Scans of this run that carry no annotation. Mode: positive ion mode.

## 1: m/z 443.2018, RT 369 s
165.0905: 170
241.1581: 112
291.1798: 101
305.2096: 149
339.2590: 101
363.2405: 197
383.2599: 106
402.9693: 106
419.1799: 154
419.9060: 165
427.0973: 144
437.1954: 207
441.2062: 112
443.2045: 1000

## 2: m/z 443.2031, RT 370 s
142.9385: 149
192.1087: 69
292.9022: 62
336.8758: 77
359.2166: 64
359.7830: 116
363.1869: 77
363.2436: 94
365.1461: 84
375.2480: 62
393.1600: 67
399.0955: 64
413.3864: 74
443.2050: 1000

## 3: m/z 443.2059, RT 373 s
193.0668: 101
195.1211: 223
224.0408: 109
301.2883: 101
306.9805: 146
339.8729: 150
357.1857: 121
358.3609: 105
363.3111: 336
384.3495: 113
423.1660: 101
425.8412: 138
433.0136: 125
443.2066: 1000

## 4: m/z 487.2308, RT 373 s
83.0375: 100
142.9411: 107
275.1978: 107
366.2758: 146
367.2813: 100
384.2715: 119
387.1893: 107
393.2159: 123
412.7516: 103
442.8194: 111
455.2088: 123
468.9199: 115
485.2003: 172
487.2332: 1000

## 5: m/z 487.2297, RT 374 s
160.9843: 65
195.0598: 63
217.1434: 63
284.1886: 59
287.0933: 74
291.1975: 61
309.8973: 86
324.0145: 65
405.2899: 59
407.2776: 63
409.3679: 70
483.2631: 63
485.2068: 95
487.2328: 1000

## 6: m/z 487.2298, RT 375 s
177.1093: 56
217.1463: 49
283.1757: 54
293.1685: 48
306.8514: 64
367.2867: 69
378.1784: 49
407.2714: 58
407.3387: 67
408.2406: 49
437.8506: 72
439.1226: 53
447.1337: 48
487.2321: 1000

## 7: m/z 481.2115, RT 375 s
225.1530: 277
261.1709: 180
283.2025: 143
287.1900: 313
331.2177: 143
375.2461: 171
377.8803: 147
384.8885: 157
401.2512: 309
419.1648: 166
419.2644: 327
444.9802: 175
466.4348: 147
481.2107: 1000

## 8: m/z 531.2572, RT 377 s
115.0658: 77
117.0955: 74
190.0335: 74
233.1730: 68
265.1026: 66
301.1364: 66
411.3033: 107
428.3067: 77
451.3043: 68
508.0549: 101
519.0303: 71
528.4461: 71
529.3117: 112
531.2587: 1000

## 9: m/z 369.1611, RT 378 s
107.0686: 829
190.9508: 571
237.2013: 628
245.0807: 600
268.2636: 628
278.1648: 686
317.9849: 1000
318.0844: 657
335.1571: 600
352.1562: 600
367.1417: 657
367.2028: 800
367.2409: 886
369.1603: 1000

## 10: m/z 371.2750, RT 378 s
136.9190: 62
177.0499: 62
190.9568: 86
264.2729: 59
283.2494: 62
317.1719: 73
330.2747: 65
352.2795: 62
352.3131: 75
353.2520: 59
360.2331: 56
369.1640: 108
369.4306: 75
371.2734: 1000

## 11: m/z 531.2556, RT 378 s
95.0985: 67
199.0968: 62
272.9151: 65
339.2599: 93
365.6813: 72
371.2088: 78
396.0880: 83
403.0703: 90
411.3130: 111
451.3556: 72
481.0111: 90
526.9771: 70
529.2333: 65
531.2578: 1000

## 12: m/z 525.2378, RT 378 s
101.0639: 207
105.0709: 201
189.0447: 160
243.1576: 461
251.0753: 183
265.1477: 219
289.1214: 183
313.2002: 243
331.2142: 308
377.2726: 189
401.2523: 177
419.2684: 207
445.2818: 533
525.2402: 1000

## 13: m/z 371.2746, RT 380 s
165.1340: 254
172.9399: 175
192.9430: 281
214.0521: 167
265.2671: 184
268.2541: 377
305.2167: 290
325.2769: 132
351.1807: 211
353.1989: 202
354.2813: 298
355.3767: 219
369.1674: 290
371.2782: 1000

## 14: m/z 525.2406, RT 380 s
194.9454: 282
207.0528: 313
251.0803: 412
313.2043: 290
334.2234: 260
357.2283: 229
359.2390: 237
368.1868: 237
381.2743: 260
401.2444: 466
443.3172: 244
445.2836: 282
520.5543: 237
525.2416: 1000

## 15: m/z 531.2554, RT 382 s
87.0443: 156
177.1214: 151
239.0417: 151
245.1646: 136
253.1234: 136
267.1619: 171
405.1959: 156
451.3643: 241
473.3285: 186
482.0028: 156
495.0624: 151
522.0146: 171
529.3326: 151
531.2582: 1000

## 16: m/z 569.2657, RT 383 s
200.0137: 190
233.0695: 224
245.0678: 211
251.0743: 272
277.1010: 204
279.0684: 190
287.1774: 204
309.2068: 245
337.1610: 224
338.2516: 197
401.2568: 381
489.3107: 374
517.3384: 211
569.2641: 1000

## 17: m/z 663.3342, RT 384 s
89.0643: 59
161.1180: 59
165.0907: 55
240.9110: 57
353.1579: 76
467.1225: 55
543.3860: 114
544.3912: 63
583.0663: 55
586.9100: 63
620.3641: 68
628.8849: 55
661.4429: 57
663.3345: 1000

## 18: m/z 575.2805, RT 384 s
173.1286: 95
191.1245: 69
264.8912: 86
273.1483: 75
327.2051: 86
329.2074: 118
363.2462: 98
385.2982: 80
392.8322: 103
399.1690: 72
407.2747: 75
557.1248: 78
572.6970: 89
575.2828: 1000

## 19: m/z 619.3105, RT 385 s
133.0861: 64
143.1078: 60
215.0502: 50
239.0973: 60
244.0964: 52
302.8285: 73
309.1651: 50
429.3084: 50
455.0658: 52
461.3093: 66
480.8802: 52
499.3589: 104
500.3684: 79
619.3109: 1000

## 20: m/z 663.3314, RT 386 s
208.9667: 34
273.0959: 53
309.1299: 74
319.1923: 35
387.2477: 35
443.2005: 41
463.2787: 43
486.8243: 35
512.7828: 36
543.3905: 88
545.3965: 61
583.4437: 73
584.4533: 50
663.3368: 1000

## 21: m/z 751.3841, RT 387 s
238.8724: 116
243.1171: 125
309.1334: 138
331.2126: 116
439.7944: 130
451.4771: 125
490.0813: 116
572.7357: 125
631.4362: 125
633.4503: 134
649.4368: 112
650.4370: 170
650.4725: 188
751.3815: 1000

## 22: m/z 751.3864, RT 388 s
283.1085: 72
287.1573: 83
367.2900: 129
471.3246: 75
631.4447: 198
650.4513: 132
651.4673: 95
661.0953: 75
672.4964: 80
691.0907: 92
708.3533: 72
745.3592: 72
748.3798: 72
751.3903: 1000

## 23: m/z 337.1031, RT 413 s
209.0649: 202
217.0369: 326
227.0557: 178
239.0668: 186
266.8271: 171
277.1394: 178
297.1804: 217
313.1595: 233
315.1574: 264
315.1911: 202
319.2860: 178
335.1353: 202
335.2357: 248
337.1040: 1000

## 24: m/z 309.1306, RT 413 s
193.1235: 148
208.1244: 188
213.8635: 91
230.8646: 153
230.9100: 102
258.8622: 119
287.8533: 97
293.1449: 148
305.1586: 119
307.2250: 250
309.1312: 1000

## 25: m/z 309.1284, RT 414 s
128.0890: 40
156.8249: 120
159.0172: 187
203.0533: 140
207.1402: 187
245.1339: 167
273.0372: 153
276.8578: 160
290.2336: 153
296.8116: 127
307.2181: 187
309.1295: 1000

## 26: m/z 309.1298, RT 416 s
157.0993: 135
180.0037: 102
209.1168: 73
218.8667: 120
236.8794: 80
239.1068: 102
259.1251: 113
283.0286: 98
285.1668: 87
299.9074: 102
304.8769: 105
307.1378: 95
307.2670: 73
309.1298: 1000

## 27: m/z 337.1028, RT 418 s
112.0394: 375
113.0493: 422
199.8052: 94
234.9121: 344
239.0846: 672
256.2632: 203
291.1971: 203
294.2000: 359
295.2056: 485
333.9507: 328
335.1308: 328
335.2511: 328
337.1001: 1000

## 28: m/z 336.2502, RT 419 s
153.1282: 248
165.0959: 140
171.0050: 155
285.1696: 178
290.8576: 178
291.1939: 163
294.2061: 155
303.2719: 194
320.2220: 171
320.8781: 209
321.0707: 233
336.2464: 1000

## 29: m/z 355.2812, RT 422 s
109.1015: 72
135.9848: 87
195.1736: 83
215.0558: 80
259.2495: 123
263.2311: 112
285.2636: 91
331.3138: 120
332.8271: 80
334.9668: 80
337.2707: 109
337.8854: 72
353.1534: 87
355.2794: 1000

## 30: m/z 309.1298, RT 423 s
113.0577: 143
179.0453: 151
215.1404: 190
258.8648: 119
268.2238: 151
279.0217: 238
287.8695: 159
292.8272: 182
300.9076: 254
309.1311: 1000

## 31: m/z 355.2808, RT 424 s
97.0641: 131
135.1176: 98
141.1276: 105
180.1796: 105
181.1673: 98
246.2069: 80
246.2288: 87
247.2392: 135
263.2408: 98
282.8369: 105
338.2697: 95
349.3025: 87
353.1542: 87
355.2779: 1000

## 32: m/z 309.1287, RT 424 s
192.9293: 157
202.8712: 120
220.8682: 139
235.0922: 108
259.8654: 96
261.2316: 108
268.8766: 133
290.8574: 181
307.2138: 114
309.1312: 1000

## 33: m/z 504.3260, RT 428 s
136.9575: 276
251.1631: 293
349.1805: 216
371.2359: 336
395.7277: 336
424.7571: 241
428.3065: 207
459.7155: 396
466.3018: 207
493.3276: 207
501.3717: 224
501.8211: 328
502.3655: 233
504.3266: 1000

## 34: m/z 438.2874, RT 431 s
91.0811: 373
96.0194: 403
119.0799: 343
133.0842: 358
163.1596: 328
222.9155: 328
288.8710: 254
313.0924: 358
342.8938: 433
378.3451: 388
422.4231: 418
424.8391: 284
435.7904: 433
438.2893: 1000

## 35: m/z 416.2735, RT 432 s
177.1321: 256
235.1323: 280
255.1745: 232
265.1412: 216
293.1719: 264
295.2522: 160
321.2316: 168
366.4055: 184
393.1921: 168
396.4193: 152
397.4088: 208
399.2014: 160
414.4288: 536
416.2762: 1000

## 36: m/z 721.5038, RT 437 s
153.1577: 83
184.0739: 144
217.1490: 95
315.2168: 80
379.2941: 91
401.7196: 80
443.2715: 91
604.1428: 99
628.4807: 144
711.6746: 80
718.4057: 87
718.5552: 95
718.7901: 174
721.5061: 1000

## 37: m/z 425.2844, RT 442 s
95.0751: 142
243.8472: 88
245.8790: 149
257.2557: 88
281.0880: 128
341.3204: 135
384.1928: 128
421.4873: 74
423.1735: 182
423.7349: 88
425.2858: 1000

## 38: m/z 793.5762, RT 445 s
101.0973: 154
115.1116: 396
116.1130: 163
117.0907: 1000
173.1546: 867
174.1563: 201
175.0916: 136
175.1336: 571
231.1946: 606
233.1757: 414
291.2165: 154
349.2552: 216
367.2744: 180
465.3311: 145

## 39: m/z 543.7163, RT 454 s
81.0307: 205
115.0760: 205
115.1119: 694
116.1199: 306
117.0915: 1000
118.0958: 258
157.1213: 197
173.1534: 651
175.1325: 616
197.1147: 223
231.1970: 275
233.1730: 493
252.1513: 197
291.2128: 397

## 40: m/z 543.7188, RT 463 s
81.0296: 160
101.0977: 199
115.1117: 604
117.0918: 1000
173.1524: 542
174.1577: 160
175.1332: 686
231.1979: 252
233.1737: 614
234.1767: 157
289.2421: 199
349.2618: 222
371.2367: 154
541.4150: 150

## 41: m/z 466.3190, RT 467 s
97.1093: 96
115.1127: 68
193.1425: 52
214.1544: 80
233.1757: 77
273.1617: 71
313.1916: 71
369.6676: 61
383.3230: 59
423.2351: 55
447.0616: 73
463.8187: 68
464.4923: 61
466.3213: 1000

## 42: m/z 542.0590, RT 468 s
81.0336: 220
115.1124: 1000
117.0911: 600
118.0965: 142
173.1540: 553
175.1327: 650
231.1964: 193
233.1746: 480
243.1772: 235
291.2189: 200
308.2463: 142
347.2697: 152
349.2657: 213
429.2820: 152

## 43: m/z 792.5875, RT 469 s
99.0808: 158
115.0755: 206
115.1120: 708
117.0919: 771
157.1199: 185
173.1538: 1000
175.1334: 660
231.1968: 224
233.1756: 525
291.2165: 502
349.2587: 120
350.2660: 131
407.2993: 194
639.4585: 125

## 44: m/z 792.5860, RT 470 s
101.0970: 79
115.1119: 482
116.1145: 138
117.0907: 1000
173.1528: 910
174.1584: 174
175.1340: 479
231.1975: 132
233.1738: 445
234.1702: 76
291.2184: 210
349.2625: 152
407.3009: 121
523.3868: 124

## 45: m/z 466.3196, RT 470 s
115.1099: 237
228.1431: 88
249.1943: 158
260.9939: 53
337.3589: 114
347.1700: 167
349.8207: 149
387.2794: 140
405.7055: 158
429.2919: 307
439.8448: 202
450.3990: 193
464.1023: 105
466.3192: 1000

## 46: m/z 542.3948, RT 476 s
81.0315: 261
115.1129: 631
117.0918: 1000
118.0931: 209
173.1538: 708
174.1573: 178
175.1313: 672
176.1324: 213
233.1734: 436
234.1780: 209
291.2152: 185
349.2562: 289
371.2392: 213
524.3600: 181

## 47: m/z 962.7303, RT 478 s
115.0956: 221
115.1127: 162
133.0839: 214
173.1436: 162
173.1693: 208
231.1914: 182
638.6274: 240
737.5189: 182
775.5578: 175
814.5929: 182
948.6462: 247
958.7199: 156
960.2312: 156
962.7278: 1000

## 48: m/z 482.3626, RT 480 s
81.0328: 309
115.1110: 488
117.0902: 650
173.1511: 1000
231.1969: 463
233.1752: 390
252.1893: 252
272.6976: 342
289.2407: 252
349.2613: 260
366.2751: 301
369.2632: 350
462.7553: 268
480.5298: 488

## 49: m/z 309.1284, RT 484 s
178.1300: 90
231.1972: 95
242.8501: 99
243.8443: 140
309.1290: 1000

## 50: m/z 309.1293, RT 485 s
92.9608: 55
97.1034: 364
194.1595: 55
224.0972: 182
246.8856: 245
262.9373: 209
309.1307: 1000

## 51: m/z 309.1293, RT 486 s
172.8850: 56
218.8778: 90
220.8710: 94
258.8583: 90
260.8615: 83
268.2237: 135
276.8503: 64
309.1318: 1000

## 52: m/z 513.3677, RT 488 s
81.0204: 290
81.0309: 553
98.9111: 342
101.0910: 351
115.1143: 298
117.0914: 1000
135.0990: 281
173.1532: 377
175.1333: 298
231.1999: 307
233.1735: 404
269.1704: 298
308.2512: 324
371.2357: 281

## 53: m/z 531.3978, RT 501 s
115.0765: 174
117.0925: 1000
173.1527: 207
174.1559: 264
175.1319: 455
184.8942: 231
215.1644: 174
217.1847: 190
233.1397: 240
233.1740: 529
234.1777: 182
291.1979: 198
367.2601: 248
523.3815: 289

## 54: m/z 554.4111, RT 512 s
81.0333: 213
101.0998: 184
115.0753: 206
115.1102: 141
117.0911: 1000
118.0959: 172
173.1507: 444
175.1321: 812
231.1954: 191
233.1738: 331
271.2361: 137
291.2174: 384
349.2575: 234
407.3022: 144

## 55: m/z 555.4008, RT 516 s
81.0306: 79
99.0829: 95
101.0983: 159
115.1117: 289
117.0906: 1000
118.0924: 146
173.1545: 575
174.1550: 85
175.1329: 583
231.1953: 138
233.1756: 521
291.2179: 141
371.2375: 130
553.3867: 82

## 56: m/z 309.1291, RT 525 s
175.0229: 119
200.9496: 137
280.1770: 156
291.2377: 112
309.1312: 1000

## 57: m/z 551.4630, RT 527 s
99.0788: 187
115.0784: 227
115.1130: 252
117.0923: 793
173.1564: 525
175.1343: 616
231.2010: 217
233.1753: 439
256.2796: 167
291.2215: 197
308.2589: 177
309.2282: 182
349.2548: 167
551.4660: 1000

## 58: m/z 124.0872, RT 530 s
119.2080: 289
124.0875: 1000

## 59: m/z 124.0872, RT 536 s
124.0395: 110
124.0868: 1000
124.1371: 66
124.1993: 59
124.5080: 48

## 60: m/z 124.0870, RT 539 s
123.0807: 133
123.9394: 138
124.0875: 1000
124.1146: 166

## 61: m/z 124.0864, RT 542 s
123.0633: 68
124.0867: 1000

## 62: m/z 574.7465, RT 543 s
115.0809: 170
115.1118: 675
117.0920: 741
118.0914: 232
159.1373: 263
173.1512: 1000
175.1330: 650
215.1433: 149
233.1754: 253
234.1588: 190
291.2156: 156
307.2449: 249
350.2578: 152
482.3654: 159

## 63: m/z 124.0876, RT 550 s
122.1287: 162
124.0867: 1000

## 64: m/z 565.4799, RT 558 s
101.0937: 131
117.0930: 122
175.1336: 127
231.1938: 113
236.2324: 108
244.1798: 122
264.2658: 207
292.3024: 113
365.1133: 108
425.2979: 108
549.4796: 113
563.4241: 127
563.4695: 301
565.4749: 1000

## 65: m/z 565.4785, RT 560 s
115.1126: 102
117.0932: 153
176.1421: 145
231.1579: 89
232.1915: 128
293.2127: 94
310.3110: 98
311.3081: 77
400.1687: 68
503.4413: 85
549.4835: 98
563.3643: 89
563.3929: 136
565.4791: 1000

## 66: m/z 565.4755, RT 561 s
97.1017: 903
233.1794: 805
264.2702: 610
282.2755: 610
286.2476: 439
327.3395: 537
349.2777: 341
352.8007: 683
367.0505: 439
516.3122: 415
548.3807: 1000
559.6020: 366
562.6306: 317
563.4752: 756

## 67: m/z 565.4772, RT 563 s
173.1558: 53
233.1767: 56
286.2531: 81
298.3445: 77
337.2650: 65
395.8953: 59
476.7291: 81
492.5465: 65
548.9834: 65
549.4828: 56
558.6706: 46
562.6693: 40
563.5436: 68
565.4802: 1000

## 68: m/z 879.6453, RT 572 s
99.0816: 310
101.0992: 197
115.1114: 447
116.1125: 134
117.0903: 490
145.1278: 172
157.1189: 176
173.1534: 1000
175.1326: 535
217.1754: 134
231.1993: 384
233.1744: 584
291.2161: 250
876.2550: 158

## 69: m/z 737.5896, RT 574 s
99.0837: 78
115.0778: 73
173.0083: 78
273.1848: 66
337.1246: 80
369.2505: 73
547.9597: 75
603.4818: 78
650.3964: 88
666.7861: 78
734.6707: 63
735.4659: 63
735.5154: 95
737.5890: 1000

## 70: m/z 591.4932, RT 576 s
117.0917: 525
174.1549: 169
175.1102: 169
176.1310: 164
233.1718: 203
307.2539: 215
309.2385: 203
309.3015: 181
367.2824: 181
467.8334: 158
481.3735: 175
588.3733: 158
589.7354: 181
591.4981: 1000

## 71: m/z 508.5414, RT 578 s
133.0861: 55
157.1240: 62
173.1629: 49
254.2399: 80
256.2627: 115
282.2313: 47
282.2715: 47
284.2908: 68
324.1219: 51
326.3376: 55
355.3736: 53
382.3880: 49
410.1700: 53
508.5439: 1000

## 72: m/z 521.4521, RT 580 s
190.8990: 30
228.2152: 84
268.2535: 60
270.3123: 110
314.3126: 100
333.8200: 40
387.2948: 50
483.3374: 77
517.6105: 37
518.3629: 100
519.3473: 67
519.5107: 64
519.5515: 67
521.4528: 1000

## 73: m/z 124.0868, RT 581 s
123.0931: 153
123.8687: 202
123.9641: 213
124.0626: 257
124.0865: 1000

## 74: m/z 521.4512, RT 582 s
115.0976: 132
216.9202: 98
269.1282: 117
270.3253: 117
341.8727: 112
387.1300: 137
508.4940: 93
513.3555: 171
518.1359: 88
518.2901: 83
518.5667: 107
518.9703: 83
519.2971: 102
521.4519: 1000

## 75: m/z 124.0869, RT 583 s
107.0621: 126
124.0855: 1000

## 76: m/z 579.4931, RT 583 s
115.1103: 108
164.9192: 211
268.2107: 133
282.2978: 120
284.2888: 133
293.2907: 193
295.1523: 96
336.2544: 145
353.1053: 96
514.2803: 96
521.2906: 102
577.4819: 151
577.5402: 108
579.4941: 1000

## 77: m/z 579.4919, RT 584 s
173.1860: 52
216.9461: 140
271.2553: 62
305.2477: 73
342.9663: 166
348.3052: 93
371.2422: 73
387.2663: 78
446.2736: 93
450.8033: 109
518.0713: 67
576.4767: 83
577.4715: 98
579.4927: 1000

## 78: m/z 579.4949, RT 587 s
82.9445: 69
95.0029: 72
173.1515: 76
231.1900: 58
256.2379: 79
264.2520: 51
284.2744: 55
309.1248: 62
344.8749: 46
396.9702: 44
518.5870: 65
559.3812: 42
577.4922: 51
579.4892: 1000

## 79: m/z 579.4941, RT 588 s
115.1162: 58
164.9056: 60
250.2500: 44
267.1049: 39
311.2535: 35
324.8194: 44
329.3177: 44
340.2929: 58
410.8412: 48
510.2215: 39
571.4033: 50
577.4440: 44
577.5081: 37
579.4904: 1000

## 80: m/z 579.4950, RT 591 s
142.9358: 33
173.1518: 50
177.0493: 30
210.9224: 43
223.0335: 32
258.2398: 32
284.2692: 45
285.2730: 37
298.0465: 26
366.2171: 42
412.1796: 28
577.3182: 32
577.4810: 50
579.4929: 1000

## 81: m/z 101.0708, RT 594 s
101.0708: 1000

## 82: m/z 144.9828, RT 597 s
103.9595: 91
105.9568: 151
121.9219: 95
121.9673: 1000
122.0143: 67
122.9709: 71
131.9447: 143
131.9597: 131
144.9812: 694

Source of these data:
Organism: Homo sapiens
Acquired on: maXis
Clinical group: healthy
Method: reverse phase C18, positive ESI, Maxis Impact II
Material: skin swab, chest
Time: Week 6
Data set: Lululemon clothes study
Tags: clothes, beauty
